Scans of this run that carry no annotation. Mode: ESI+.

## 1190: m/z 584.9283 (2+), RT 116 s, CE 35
m/z | 108.6081 | 108.6124 | 116.0524 | 117.0908 | 120.5128 | 127.4497 | 133.0855 | 139.1348 | 140.1429 | 156.1380 | 170.3426 | 172.1150 | 173.4599 | 177.1120 | 188.1392 | 207.8458 | 221.1378 | 295.3594 | 337.1362 | 385.3676 | 439.7697 | 566.4175 | 952.5149 | 1034.4215 | 1098.8147
intensity | 40 | 42 | 311 | 61 | 43 | 49 | 547 | 74 | 133 | 210 | 66 | 1000 | 369 | 182 | 64 | 72 | 151 | 73 | 259 | 78 | 82 | 209 | 84 | 96 | 82

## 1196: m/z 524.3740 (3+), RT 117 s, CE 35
m/z | 133.0855 | 134.7256 | 135.4514 | 148.1284 | 156.7694 | 162.8491 | 173.4529 | 173.4623 | 177.1116 | 191.7909 | 192.4109 | 193.0045 | 196.9118 | 199.1248 | 216.2021 | 221.1374 | 233.8663 | 243.1506 | 313.3096 | 352.6203 | 353.2179 | 370.1586 | 399.5901 | 408.2976 | 491.0320 | 547.3348 | 1126.3419 | 1262.8219 | 1478.3196
intensity | 971 | 64 | 70 | 71 | 65 | 68 | 203 | 1000 | 684 | 73 | 73 | 73 | 79 | 158 | 90 | 150 | 76 | 124 | 105 | 81 | 119 | 79 | 87 | 92 | 84 | 109 | 90 | 92 | 108

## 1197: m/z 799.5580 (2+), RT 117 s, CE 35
m/z | 133.0855 | 134.0889 | 173.4547 | 173.4634 | 177.1117 | 199.1249 | 221.1379 | 221.6400 | 251.6638 | 265.1648 | 269.2833 | 283.1755 | 309.1895 | 313.3094 | 353.2175 | 357.3357 | 395.4796 | 397.2463 | 507.4265 | 791.0384 | 791.5438 | 799.5543 | 829.5188 | 1004.6251 | 1092.6743 | 1093.6813 | 1097.7964 | 1136.7003 | 1137.7029 | 1184.8362 | 1185.8557 | 1225.7523 | 1228.8691 | 1316.9152 | 1361.9459 | 1405.9658
intensity | 1000 | 63 | 104 | 114 | 547 | 81 | 273 | 82 | 115 | 101 | 61 | 77 | 99 | 172 | 59 | 98 | 63 | 78 | 67 | 86 | 153 | 344 | 79 | 62 | 115 | 73 | 60 | 96 | 71 | 61 | 78 | 95 | 76 | 74 | 70 | 72

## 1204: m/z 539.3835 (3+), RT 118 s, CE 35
m/z | 134.0888 | 147.3572 | 155.0986 | 173.4567 | 175.0962 | 177.1117 | 178.1151 | 199.1249 | 221.1379 | 229.6508 | 243.1509 | 251.6644 | 265.1640 | 283.1747 | 309.1902 | 313.3098 | 327.2008 | 353.2165 | 357.3364 | 397.2428 | 547.3315 | 591.3585 | 608.3873 | 635.3856 | 652.4114 | 679.4076 | 723.4363 | 740.4606 | 784.4902 | 800.0571 | 828.5121 | 832.6284 | 872.5410 | 876.6588 | 964.7130 | 1092.6729
intensity | 100 | 77 | 129 | 76 | 90 | 1000 | 79 | 340 | 588 | 136 | 251 | 91 | 201 | 170 | 155 | 163 | 75 | 160 | 153 | 91 | 155 | 155 | 84 | 161 | 130 | 89 | 118 | 98 | 92 | 78 | 81 | 104 | 102 | 85 | 95 | 75

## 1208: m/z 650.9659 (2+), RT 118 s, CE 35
m/z | 117.0908 | 117.2109 | 124.9417 | 125.8855 | 133.0856 | 136.2419 | 140.8871 | 140.8933 | 153.0824 | 155.0983 | 163.3970 | 173.0343 | 173.4582 | 177.1118 | 184.7803 | 221.1379 | 225.6642 | 283.1747 | 286.6161 | 498.9226 | 570.4581 | 708.1298 | 804.1719 | 913.9478
intensity | 150 | 48 | 53 | 55 | 1000 | 55 | 73 | 59 | 77 | 75 | 87 | 82 | 212 | 408 | 77 | 192 | 73 | 104 | 76 | 77 | 84 | 84 | 78 | 91

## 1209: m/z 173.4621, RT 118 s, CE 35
m/z | 54.7330 | 56.2134 | 64.2978 | 67.0540 | 94.2687 | 95.7190 | 96.8229 | 109.1008 | 123.5606 | 164.1746 | 173.4617
intensity | 89 | 78 | 74 | 191 | 88 | 82 | 79 | 226 | 85 | 81 | 1000

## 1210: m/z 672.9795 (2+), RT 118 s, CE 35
m/z | 123.0594 | 124.0384 | 127.3901 | 131.0697 | 133.0854 | 134.6186 | 147.3366 | 147.3470 | 147.3578 | 147.3671 | 147.3776 | 147.3882 | 147.4150 | 160.2294 | 169.6102 | 173.4569 | 177.1117 | 181.5134 | 199.1248 | 207.2422 | 221.1381 | 243.1509 | 254.3621 | 283.1747 | 298.2124 | 310.5992 | 318.0691 | 319.5327 | 342.0955 | 343.1311 | 385.3693 | 397.2436 | 610.7744 | 798.4500 | 1036.7700 | 1096.7460
intensity | 54 | 60 | 62 | 58 | 1000 | 53 | 61 | 82 | 144 | 68 | 56 | 64 | 60 | 63 | 61 | 76 | 417 | 64 | 87 | 72 | 171 | 105 | 83 | 93 | 66 | 73 | 69 | 73 | 67 | 109 | 113 | 77 | 81 | 87 | 99 | 77

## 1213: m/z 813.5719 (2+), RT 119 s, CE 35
m/z | 154.8211 | 173.4519 | 173.4612 | 175.0961 | 177.1118 | 178.1155 | 184.7702 | 199.1244 | 207.6377 | 221.1380 | 232.8424 | 243.1510 | 265.1640 | 273.4167 | 283.1751 | 309.1913 | 341.3411 | 342.3453 | 353.2176 | 385.3692 | 397.2422 | 441.2706 | 621.6475 | 805.5561 | 806.0629 | 815.0804 | 833.2361 | 891.0624 | 917.5630 | 1093.6727 | 1257.9110 | 1345.9603 | 1346.9683 | 1389.9763 | 1432.5970 | 1434.0107
intensity | 79 | 139 | 1000 | 77 | 635 | 111 | 77 | 198 | 95 | 514 | 82 | 161 | 219 | 86 | 98 | 162 | 257 | 104 | 154 | 191 | 133 | 115 | 94 | 197 | 288 | 118 | 101 | 94 | 137 | 160 | 120 | 157 | 111 | 177 | 93 | 124

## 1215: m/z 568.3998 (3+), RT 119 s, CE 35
m/z | 155.0987 | 173.4578 | 173.4670 | 175.0964 | 177.1120 | 199.1249 | 221.1384 | 229.6527 | 239.1482 | 243.6534 | 252.1653 | 263.0296 | 265.1636 | 273.6766 | 283.1750 | 309.1914 | 313.3106 | 327.2009 | 344.6573 | 357.3376 | 397.2444 | 405.7538 | 546.8463 | 551.4512 | 591.3627 | 635.3877 | 652.4094 | 679.4084 | 697.4442 | 723.4394 | 784.4887 | 828.5125 | 872.5404 | 964.7059 | 1657.1693 | 1657.4180
intensity | 172 | 842 | 156 | 129 | 1000 | 273 | 728 | 115 | 99 | 94 | 84 | 72 | 131 | 107 | 189 | 109 | 268 | 120 | 74 | 175 | 126 | 85 | 81 | 198 | 114 | 223 | 104 | 115 | 101 | 96 | 171 | 158 | 130 | 97 | 100 | 103

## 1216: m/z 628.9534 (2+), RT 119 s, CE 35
m/z | 116.0936 | 117.0906 | 128.7438 | 133.0855 | 134.8249 | 153.2519 | 173.4622 | 177.1115 | 179.6857 | 201.0516 | 221.1370 | 330.6032 | 372.1035 | 389.0323 | 570.8143 | 714.7392 | 998.5753 | 1220.7263
intensity | 87 | 128 | 126 | 1000 | 96 | 123 | 604 | 394 | 118 | 141 | 212 | 128 | 167 | 141 | 148 | 161 | 187 | 165

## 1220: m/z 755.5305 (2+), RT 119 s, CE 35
m/z | 131.0701 | 133.0855 | 161.1166 | 173.4495 | 173.4517 | 173.4624 | 175.0964 | 177.1117 | 199.1254 | 207.6379 | 221.1378 | 229.6520 | 243.1518 | 309.1902 | 313.3095 | 341.7768 | 353.2178 | 357.3362 | 486.6815 | 672.0427 | 747.0215 | 747.5181 | 755.5275 | 916.5616 | 1004.6244 | 1005.6215 | 1048.6416 | 1049.6571 | 1096.7878 | 1140.8068 | 1184.8462 | 1228.8577 | 1317.9170 | 1361.9698 | 1463.9934 | 1492.4476
intensity | 64 | 1000 | 52 | 59 | 80 | 318 | 57 | 438 | 87 | 51 | 287 | 70 | 64 | 73 | 107 | 97 | 55 | 153 | 46 | 47 | 58 | 121 | 212 | 82 | 70 | 65 | 75 | 62 | 63 | 64 | 56 | 52 | 133 | 77 | 59 | 52

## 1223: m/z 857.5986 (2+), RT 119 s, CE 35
m/z | 147.3406 | 147.3498 | 147.3588 | 147.3687 | 147.3770 | 158.7597 | 173.4587 | 177.1117 | 194.1928 | 199.1242 | 200.0201 | 207.6378 | 221.1377 | 233.1144 | 238.0876 | 283.1748 | 308.6475 | 341.3417 | 386.3710 | 397.2438 | 412.4927 | 444.0673 | 538.6374 | 574.7465 | 723.9553 | 753.9136 | 849.5839 | 850.0867 | 877.0128 | 909.9810 | 1093.6722 | 1169.8539 | 1301.9312 | 1434.0078 | 1434.9993 | 1478.0420
intensity | 216 | 301 | 245 | 218 | 206 | 158 | 393 | 1000 | 142 | 315 | 139 | 259 | 463 | 163 | 163 | 207 | 213 | 532 | 178 | 171 | 158 | 183 | 206 | 169 | 203 | 211 | 362 | 270 | 205 | 187 | 226 | 207 | 207 | 240 | 267 | 187

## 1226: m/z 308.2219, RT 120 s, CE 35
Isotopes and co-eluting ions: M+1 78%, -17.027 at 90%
m/z | 106.0648 | 107.0726 | 120.0804 | 149.1195 | 163.1352 | 174.1273 | 176.1432 | 244.2055 | 272.2004 | 290.2110 | 308.2216
intensity | 22 | 43 | 63 | 43 | 21 | 21 | 23 | 25 | 266 | 1000 | 295

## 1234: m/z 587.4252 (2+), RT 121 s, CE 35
m/z | 113.0589 | 117.0905 | 120.1200 | 133.0854 | 151.1099 | 154.0679 | 166.4843 | 173.4605 | 173.5592 | 175.0957 | 177.1116 | 185.3083 | 194.2101 | 211.2381 | 215.9547 | 221.1381 | 222.5952 | 229.6512 | 248.2964 | 296.1928 | 329.3052 | 414.5934 | 465.1738 | 538.6632 | 679.4175 | 905.3849 | 1052.6361 | 1053.6364
intensity | 87 | 83 | 72 | 1000 | 69 | 71 | 81 | 952 | 69 | 113 | 378 | 71 | 82 | 92 | 79 | 206 | 81 | 146 | 88 | 100 | 119 | 93 | 101 | 115 | 94 | 105 | 397 | 318

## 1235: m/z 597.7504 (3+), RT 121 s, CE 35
m/z | 147.3272 | 147.3358 | 147.3451 | 147.3548 | 147.3637 | 147.3717 | 147.3817 | 157.5781 | 173.4598 | 177.1116 | 221.1368 | 238.5093 | 255.1188 | 329.9451 | 352.0110 | 388.3594 | 441.9421 | 1339.7821
intensity | 250 | 315 | 478 | 525 | 736 | 426 | 479 | 273 | 747 | 1000 | 453 | 351 | 398 | 325 | 369 | 354 | 390 | 376

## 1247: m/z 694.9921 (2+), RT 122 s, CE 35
m/z | 122.7311 | 128.3739 | 133.0855 | 138.5538 | 144.4901 | 147.3280 | 147.3473 | 147.3575 | 147.3673 | 147.3772 | 147.3871 | 147.4053 | 151.1079 | 156.0765 | 173.4614 | 177.1118 | 188.7531 | 205.8181 | 210.0271 | 228.1184 | 269.8719 | 287.7297 | 315.1452 | 334.6023 | 732.3987 | 915.7309 | 1023.6888 | 1360.7524
intensity | 294 | 365 | 786 | 308 | 333 | 478 | 682 | 801 | 652 | 293 | 320 | 379 | 368 | 363 | 721 | 1000 | 383 | 390 | 463 | 455 | 400 | 506 | 434 | 468 | 462 | 549 | 523 | 524

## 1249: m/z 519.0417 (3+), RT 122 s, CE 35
m/z | 133.0855 | 134.0891 | 141.4346 | 150.2592 | 155.0983 | 173.4583 | 177.1116 | 178.1149 | 188.9202 | 199.1243 | 200.1276 | 220.5028 | 221.1377 | 251.6650 | 283.1749 | 309.1909 | 341.3410 | 353.2193 | 373.2300 | 484.3432 | 501.7466 | 503.3063 | 511.1831 | 836.9460 | 857.5436 | 1053.3964 | 1278.8070
intensity | 1000 | 98 | 36 | 41 | 66 | 439 | 404 | 100 | 44 | 76 | 47 | 46 | 203 | 66 | 109 | 61 | 61 | 60 | 57 | 56 | 54 | 640 | 57 | 52 | 51 | 63 | 68

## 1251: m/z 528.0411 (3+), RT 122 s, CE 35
m/z | 132.0044 | 133.0854 | 151.8988 | 152.8419 | 155.0983 | 160.0184 | 162.2774 | 171.6960 | 173.4580 | 175.0961 | 177.1118 | 183.1017 | 193.0322 | 197.7553 | 199.1248 | 221.1377 | 227.4717 | 235.3674 | 239.1482 | 243.1508 | 255.6387 | 265.1625 | 283.1732 | 296.3298 | 341.3416 | 413.3438 | 443.6895 | 519.3900 | 547.3307 | 580.6780 | 998.6103 | 1130.1887 | 1320.9512 | 1361.7572
intensity | 49 | 1000 | 49 | 49 | 51 | 49 | 62 | 51 | 773 | 82 | 497 | 57 | 61 | 59 | 105 | 223 | 58 | 63 | 74 | 103 | 58 | 74 | 71 | 59 | 89 | 66 | 76 | 80 | 103 | 76 | 72 | 67 | 69 | 78

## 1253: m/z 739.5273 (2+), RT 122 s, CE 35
m/z | 133.0854 | 138.5110 | 147.3147 | 147.3436 | 147.3525 | 147.3620 | 147.3721 | 147.3821 | 156.2274 | 157.2132 | 166.6805 | 167.5523 | 173.4610 | 177.1119 | 221.1384 | 256.2388 | 264.2451 | 272.6548 | 283.0744 | 341.3395 | 405.2110 | 488.7506 | 547.2180 | 721.4865 | 910.4876 | 1041.5599 | 1188.4634 | 1248.8448 | 1455.9747
intensity | 1000 | 119 | 149 | 174 | 258 | 268 | 155 | 108 | 111 | 119 | 143 | 134 | 294 | 271 | 252 | 133 | 139 | 163 | 178 | 160 | 156 | 155 | 161 | 167 | 170 | 175 | 168 | 215 | 248

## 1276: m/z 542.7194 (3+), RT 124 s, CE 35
m/z | 143.7157 | 154.3606 | 155.0986 | 159.6364 | 173.4598 | 177.1114 | 194.4082 | 199.1243 | 221.1378 | 229.8959 | 283.1756 | 291.6223 | 303.1572 | 309.1900 | 316.7541 | 351.3961 | 452.9441 | 1054.3918
intensity | 102 | 105 | 179 | 101 | 727 | 1000 | 135 | 237 | 593 | 129 | 132 | 142 | 122 | 214 | 130 | 134 | 137 | 144

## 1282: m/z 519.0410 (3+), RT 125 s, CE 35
m/z | 133.0854 | 146.2807 | 151.8478 | 171.8879 | 173.4617 | 177.1115 | 177.2489 | 199.1246 | 221.1380 | 243.1512 | 265.1642 | 314.4981 | 341.3416 | 349.5769 | 358.4869 | 373.6522 | 415.7233 | 428.4866 | 444.9285 | 460.7978 | 502.9331 | 591.3591 | 1033.5365
intensity | 1000 | 66 | 56 | 55 | 378 | 444 | 54 | 129 | 291 | 72 | 79 | 66 | 92 | 69 | 59 | 72 | 62 | 61 | 60 | 60 | 67 | 78 | 66

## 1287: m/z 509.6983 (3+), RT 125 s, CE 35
m/z | 130.5807 | 131.0700 | 133.0854 | 134.0888 | 139.6069 | 155.0986 | 173.4586 | 177.1116 | 199.1248 | 221.1380 | 221.6393 | 243.1506 | 265.4123 | 271.1749 | 271.3553 | 283.1745 | 313.3098 | 428.1999 | 472.2808 | 511.3160 | 540.9023 | 616.7872 | 874.0333 | 887.7413 | 1255.4064
intensity | 51 | 60 | 679 | 137 | 49 | 61 | 1000 | 462 | 152 | 233 | 105 | 114 | 64 | 72 | 60 | 117 | 67 | 64 | 80 | 81 | 64 | 68 | 72 | 72 | 75

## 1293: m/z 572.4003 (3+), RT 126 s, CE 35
m/z | 143.1732 | 153.4099 | 153.8559 | 168.6312 | 173.4536 | 173.4626 | 177.1117 | 177.1370 | 179.3088 | 197.7777 | 221.1379 | 225.3494 | 239.8047 | 239.9340 | 335.9593 | 341.3393 | 442.9653 | 537.1787 | 741.4669 | 834.5242 | 1432.2107 | 1489.2100
intensity | 110 | 104 | 117 | 115 | 214 | 1000 | 598 | 105 | 105 | 130 | 408 | 112 | 123 | 120 | 150 | 144 | 129 | 147 | 191 | 151 | 148 | 150

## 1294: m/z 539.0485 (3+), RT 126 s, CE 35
m/z | 134.0888 | 155.0988 | 173.4572 | 175.0961 | 177.1116 | 177.6137 | 178.1151 | 199.1247 | 199.6268 | 221.1379 | 221.6399 | 222.1408 | 229.6510 | 239.1484 | 243.1508 | 243.6525 | 244.1547 | 265.1646 | 283.1744 | 309.1903 | 313.3095 | 327.2003 | 357.3366 | 358.3403 | 397.2430 | 398.2480 | 453.6158 | 547.8440 | 548.3364 | 636.3867 | 652.4097 | 653.4130 | 679.4147 | 680.4226 | 696.4379 | 712.5049
intensity | 281 | 114 | 346 | 71 | 1000 | 104 | 181 | 218 | 136 | 445 | 177 | 88 | 73 | 101 | 138 | 106 | 79 | 121 | 107 | 148 | 193 | 155 | 119 | 72 | 69 | 73 | 90 | 84 | 84 | 71 | 90 | 78 | 68 | 72 | 68 | 82

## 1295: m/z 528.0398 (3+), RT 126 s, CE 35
m/z | 133.0854 | 147.3340 | 147.3438 | 147.3526 | 147.3616 | 147.3714 | 148.7386 | 151.4570 | 159.5239 | 162.6274 | 163.7623 | 170.6669 | 173.4577 | 173.4652 | 177.1116 | 186.7303 | 199.1245 | 221.1377 | 254.9574 | 283.1741 | 283.2626 | 300.9416 | 311.6685 | 351.6450 | 439.0863 | 511.7199 | 555.5288 | 836.3369 | 847.7322 | 907.0439 | 923.9510 | 1446.4138 | 1576.3641
intensity | 1000 | 139 | 126 | 298 | 264 | 253 | 151 | 146 | 133 | 154 | 123 | 121 | 315 | 160 | 562 | 151 | 203 | 366 | 146 | 173 | 168 | 186 | 177 | 151 | 159 | 179 | 165 | 177 | 180 | 190 | 189 | 181 | 193

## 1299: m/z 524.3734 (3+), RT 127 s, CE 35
m/z | 133.0855 | 134.0889 | 150.7827 | 155.0986 | 173.4566 | 173.4658 | 175.0956 | 177.1118 | 177.6131 | 178.1154 | 189.7867 | 199.1245 | 200.1282 | 201.9164 | 215.3345 | 221.1376 | 221.6400 | 222.1413 | 230.6534 | 239.1488 | 243.1507 | 244.1552 | 266.1019 | 274.1785 | 283.1743 | 293.4217 | 309.1898 | 313.3094 | 332.4944 | 354.2210 | 369.1410 | 407.1363 | 508.4249 | 613.6201 | 878.6628 | 1462.4733
intensity | 1000 | 184 | 44 | 55 | 211 | 92 | 66 | 446 | 66 | 105 | 39 | 75 | 44 | 39 | 39 | 211 | 88 | 112 | 40 | 56 | 46 | 49 | 42 | 46 | 55 | 55 | 57 | 95 | 48 | 61 | 49 | 48 | 51 | 44 | 73 | 57

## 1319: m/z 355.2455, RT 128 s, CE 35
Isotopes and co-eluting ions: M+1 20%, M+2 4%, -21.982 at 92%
m/z | 355.2450
intensity | 1000

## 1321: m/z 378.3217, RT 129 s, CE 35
m/z | 63.8908 | 72.0805 | 81.0696 | 83.0852 | 95.0852 | 107.0854 | 189.1124 | 269.9941 | 285.6909 | 349.9489 | 360.2536 | 360.2889
intensity | 314 | 319 | 466 | 272 | 523 | 314 | 390 | 319 | 346 | 379 | 1000 | 611

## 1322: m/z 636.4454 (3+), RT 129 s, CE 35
m/z | 158.9459 | 162.0756 | 173.4579 | 173.4665 | 177.1118 | 182.0942 | 206.4872 | 208.3181 | 219.2753 | 219.5458 | 221.1379 | 246.8159 | 294.9792 | 313.8166 | 519.5726 | 1651.9174
intensity | 64 | 67 | 1000 | 141 | 235 | 95 | 81 | 73 | 77 | 72 | 185 | 71 | 85 | 93 | 86 | 105

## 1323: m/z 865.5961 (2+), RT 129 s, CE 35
m/z | 173.4592 | 177.1117 | 221.1376 | 228.6541 | 228.6674 | 235.7106 | 295.0765 | 345.0201 | 345.1766 | 416.0963 | 745.4650 | 865.5963 | 892.4182 | 955.8105 | 958.7674 | 1257.7970 | 1282.2854 | 1285.4999 | 1425.0072 | 1428.4507
intensity | 1000 | 229 | 191 | 93 | 81 | 87 | 111 | 96 | 111 | 95 | 112 | 95 | 116 | 94 | 103 | 121 | 103 | 104 | 100 | 120

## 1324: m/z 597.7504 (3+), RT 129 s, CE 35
m/z | 152.3832 | 173.4552 | 173.4648 | 173.7448 | 177.1118 | 197.0665 | 221.1381 | 239.9316 | 309.1888 | 407.0259 | 427.9183 | 504.2242 | 607.5352 | 701.8054 | 951.2106 | 1054.4340
intensity | 98 | 1000 | 776 | 96 | 499 | 106 | 173 | 130 | 167 | 113 | 142 | 112 | 120 | 132 | 140 | 157

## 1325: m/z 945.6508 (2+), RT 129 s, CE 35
m/z | 153.3563 | 162.6071 | 173.4531 | 173.4625 | 175.0962 | 177.1115 | 191.8249 | 219.1218 | 221.1378 | 256.2763 | 341.3400 | 385.3676 | 412.3705 | 436.3684 | 454.1183 | 489.6263 | 573.3492 | 945.6473 | 971.1536 | 1040.2399 | 1048.6547 | 1268.7664 | 1356.8112 | 1465.6136
intensity | 71 | 63 | 272 | 1000 | 118 | 405 | 68 | 83 | 211 | 78 | 115 | 114 | 90 | 71 | 71 | 77 | 79 | 938 | 77 | 81 | 102 | 99 | 146 | 90

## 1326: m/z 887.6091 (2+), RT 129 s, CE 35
m/z | 147.3369 | 147.3452 | 147.3548 | 147.3634 | 147.3730 | 147.3804 | 147.9409 | 162.6208 | 168.4064 | 173.4576 | 175.0957 | 177.1116 | 180.9379 | 193.5857 | 221.1379 | 283.9768 | 294.7021 | 339.6758 | 440.7373 | 483.0342 | 495.3474 | 585.2960 | 618.5375 | 628.8197 | 670.7710 | 796.3376 | 870.0540 | 879.0948 | 879.5951 | 887.6055 | 1155.4504 | 1169.8308 | 1212.8396 | 1255.3143 | 1361.9399 | 1405.9901
intensity | 228 | 395 | 372 | 318 | 395 | 170 | 156 | 166 | 199 | 457 | 343 | 1000 | 165 | 237 | 499 | 216 | 209 | 197 | 227 | 229 | 205 | 229 | 235 | 234 | 250 | 258 | 229 | 400 | 367 | 899 | 223 | 237 | 236 | 231 | 279 | 251

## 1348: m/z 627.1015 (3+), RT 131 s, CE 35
m/z | 154.4963 | 173.4534 | 173.4625 | 177.1118 | 199.1251 | 210.8417 | 221.1380 | 226.7969 | 231.3134 | 241.0390 | 247.3104 | 309.3103 | 526.8965 | 559.4149 | 562.4990 | 629.3212 | 702.3635 | 843.5767 | 1055.0608 | 1109.2335 | 1689.2798
intensity | 111 | 194 | 1000 | 608 | 164 | 134 | 282 | 120 | 125 | 112 | 135 | 130 | 133 | 135 | 140 | 141 | 159 | 212 | 174 | 146 | 156

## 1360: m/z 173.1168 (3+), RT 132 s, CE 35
m/z | 81.0696 | 83.0851 | 83.4900 | 94.2541 | 95.0848 | 109.1008 | 127.3384 | 131.0848 | 137.0957 | 141.3973 | 155.1062 | 159.9469 | 173.1169 | 181.4689 | 227.7743 | 254.7068 | 356.1515 | 356.4797 | 396.1108 | 427.1555
intensity | 173 | 84 | 50 | 49 | 69 | 1000 | 53 | 83 | 57 | 55 | 138 | 59 | 192 | 51 | 63 | 55 | 48 | 56 | 51 | 60

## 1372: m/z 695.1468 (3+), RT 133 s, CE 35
m/z | 173.4545 | 173.4636 | 177.1115 | 199.1241 | 221.1373 | 231.0542 | 267.2101 | 368.2502 | 492.2026 | 547.8863 | 611.8385 | 1050.7638 | 1130.1100 | 1234.7432 | 1937.7975
intensity | 392 | 806 | 1000 | 286 | 310 | 260 | 268 | 326 | 345 | 308 | 356 | 316 | 358 | 386 | 420

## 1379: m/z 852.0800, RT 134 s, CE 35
m/z | 120.9500 | 192.2128 | 248.0466 | 298.2116 | 350.1632 | 409.0613 | 477.9926 | 518.2185 | 578.5231
intensity | 277 | 432 | 427 | 484 | 418 | 425 | 485 | 533 | 1000

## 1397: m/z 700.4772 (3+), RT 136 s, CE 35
m/z | 173.4618 | 177.1115 | 180.0460 | 181.6211 | 183.1858 | 196.8527 | 199.1247 | 221.1378 | 229.6509 | 251.6642 | 313.3100 | 314.8658 | 327.2015 | 329.7978 | 335.5303 | 341.7765 | 342.2774 | 375.2914 | 524.0053 | 683.5254 | 700.4860 | 850.0410 | 923.6459 | 1052.5240 | 1125.2568
intensity | 429 | 1000 | 171 | 170 | 152 | 186 | 431 | 608 | 173 | 297 | 378 | 213 | 202 | 211 | 201 | 290 | 223 | 173 | 226 | 338 | 252 | 238 | 231 | 232 | 227

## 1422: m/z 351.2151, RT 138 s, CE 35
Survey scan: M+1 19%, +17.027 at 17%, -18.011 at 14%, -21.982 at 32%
m/z | 67.0541 | 70.0649 | 71.0854 | 107.0486 | 145.8931 | 151.0961 | 151.1113 | 333.2037 | 351.2139
intensity | 64 | 47 | 55 | 62 | 49 | 48 | 58 | 119 | 1000

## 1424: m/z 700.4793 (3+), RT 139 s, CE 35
m/z | 173.4595 | 177.1117 | 178.1144 | 181.5910 | 199.1244 | 200.2113 | 203.7771 | 221.1377 | 221.6396 | 230.5532 | 243.1508 | 265.1634 | 279.5284 | 283.1738 | 302.7868 | 306.4624 | 309.1904 | 313.3095 | 326.2155 | 353.2158 | 357.3369 | 361.5241 | 453.4696 | 695.1316 | 746.3353 | 764.6682 | 784.4883 | 844.5870 | 856.0255 | 888.1165 | 889.1190 | 941.0639 | 954.6495 | 976.6503 | 1230.8661 | 1907.2147
intensity | 268 | 1000 | 188 | 112 | 192 | 107 | 112 | 540 | 164 | 127 | 198 | 297 | 128 | 276 | 113 | 111 | 161 | 283 | 121 | 178 | 138 | 127 | 118 | 129 | 149 | 139 | 179 | 131 | 175 | 136 | 161 | 141 | 253 | 183 | 149 | 152

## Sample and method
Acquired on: Obitrap ID-X Tribrid
Method: HILIC, positive ESI, metabolomics
Run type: pooled QC
This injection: material: Bone
Title: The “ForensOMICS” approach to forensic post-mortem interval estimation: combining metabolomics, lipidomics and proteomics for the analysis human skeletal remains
